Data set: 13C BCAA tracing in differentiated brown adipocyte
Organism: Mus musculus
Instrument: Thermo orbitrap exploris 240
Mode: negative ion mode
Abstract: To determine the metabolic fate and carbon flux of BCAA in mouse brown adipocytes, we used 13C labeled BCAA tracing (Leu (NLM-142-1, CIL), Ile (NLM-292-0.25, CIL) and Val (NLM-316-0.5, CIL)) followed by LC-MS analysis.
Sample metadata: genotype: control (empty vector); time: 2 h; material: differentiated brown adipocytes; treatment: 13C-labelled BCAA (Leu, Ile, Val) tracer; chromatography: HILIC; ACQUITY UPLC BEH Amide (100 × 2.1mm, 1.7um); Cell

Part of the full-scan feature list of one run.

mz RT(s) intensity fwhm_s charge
194.9060 304 7.7e4 6 -
146.0282 304 7.6e4 5 -
149.9448 304 7.4e4 23 -
217.1075 304 7.2e4 4 -
339.0611 304 7.2e4 6 -
326.1099 304 7.2e4 2 -
161.0092 305 1.4e5 5 -
113.0245 305 1.1e5 10 -
376.0996 305 9.6e4 6 -
153.0670 305 7.7e4 5 -
327.1411 305 7.1e4 4 -
186.0456 306 3.3e5 2 -
303.0966 306 3.3e5 6 -
305.0938 306 8.6e4 4 -
330.1157 306 9.7e5 5 1
360.1218 306 8.3e4 8 -
160.0615 307 4.6e5 3 1
88.0402 307 3.9e5 3 -
202.0720 308 8.4e5 3 -
398.1666 308 5.1e5 4 1
435.1983 308 4.0e5 4 1
146.0822 308 1.9e5 3 -
406.1523 308 1.0e5 3 -
298.0298 308 9.9e4 8 -
218.0979 309 1.1e6 4 -
218.0963 309 1.0e6 9 -
332.0965 309 8.2e5 4 -
203.0743 309 5.7e5 5 -
281.0933 309 4.2e5 6 -
318.0289 309 4.0e5 5 1
444.2036 309 3.5e5 3 -
385.0725 309 2.5e5 9 -
376.0923 309 2.4e5 8 -
316.0807 309 2.3e5 8 -
281.0889 309 2.3e5 9 -
202.0267 309 2.0e5 36 -
202.0609 309 2.0e5 6 -
202.0661 309 1.8e5 9 -
522.1795 309 1.7e5 3 -
157.1234 309 1.6e5 165 -
535.1816 309 1.6e5 4 -
544.1740 309 1.6e5 6 -
300.0943 309 1.6e5 9 -
202.0970 309 1.5e5 4 -
319.0551 309 1.5e5 7 -
218.0832 309 1.5e5 5 -
364.1236 309 1.4e5 9 -
306.1308 309 1.3e5 9 -
700.2900 309 1.3e5 6 -
475.1701 309 1.2e5 5 -
300.0279 309 1.2e5 6 -
517.1546 309 1.1e5 7 -
694.2731 309 1.0e5 4 -
495.1734 309 9.5e4 3 -
541.1867 309 7.9e4 4 -
427.1196 309 7.8e4 3 -
560.1480 309 7.4e4 5 -
360.1149 309 7.0e4 8 -
225.0551 309 6.9e4 3 -
75.0088 310 3.7e5 54 -
194.0458 310 1.2e5 10 -
382.0971 310 7.1e4 6 -
245.0434 311 7.3e5 3 -
276.0621 311 6.1e5 7 1
134.8947 311 4.5e5 3 -
96.9698 311 3.5e5 3 -
119.9470 311 2.6e5 3 -
247.0405 311 2.6e5 5 -
170.0239 311 2.6e5 5 -
242.0783 311 2.0e5 3 -
176.9812 311 9.4e4 5 -
292.0360 311 8.6e4 6 -
294.0329 311 8.2e4 6 -
209.0668 311 7.8e4 9 -
272.0625 312 5.8e5 5 -
428.1772 312 3.4e5 7 1
219.1008 313 5.7e5 4 -
203.0857 313 5.1e5 6 -
444.2036 313 3.9e5 3 -
146.0822 313 2.8e5 4 -
244.0997 313 2.1e5 9 -
541.1989 313 1.4e5 3 -
109.3047 313 1.1e5 3 -
201.0070 313 8.7e4 12 -
316.0716 313 8.1e4 8 -
70.2754 313 6.8e4 4 -
88.0404 314 9.4e5 5 -
155.0018 314 8.2e5 28 -
203.0868 314 4.0e5 4 -
182.0319 314 3.1e5 4 -
321.0809 314 3.1e5 9 -
379.1719 314 3.1e5 3 -
372.1772 314 2.7e5 4 -
377.1998 314 2.3e5 3 -
282.0966 314 2.2e5 5 -
382.1094 314 1.6e5 9 -
480.1658 314 1.4e5 4 -
116.0353 314 1.2e5 5 -
201.0710 314 1.1e5 5 -
127.8974 314 1.1e5 7 -
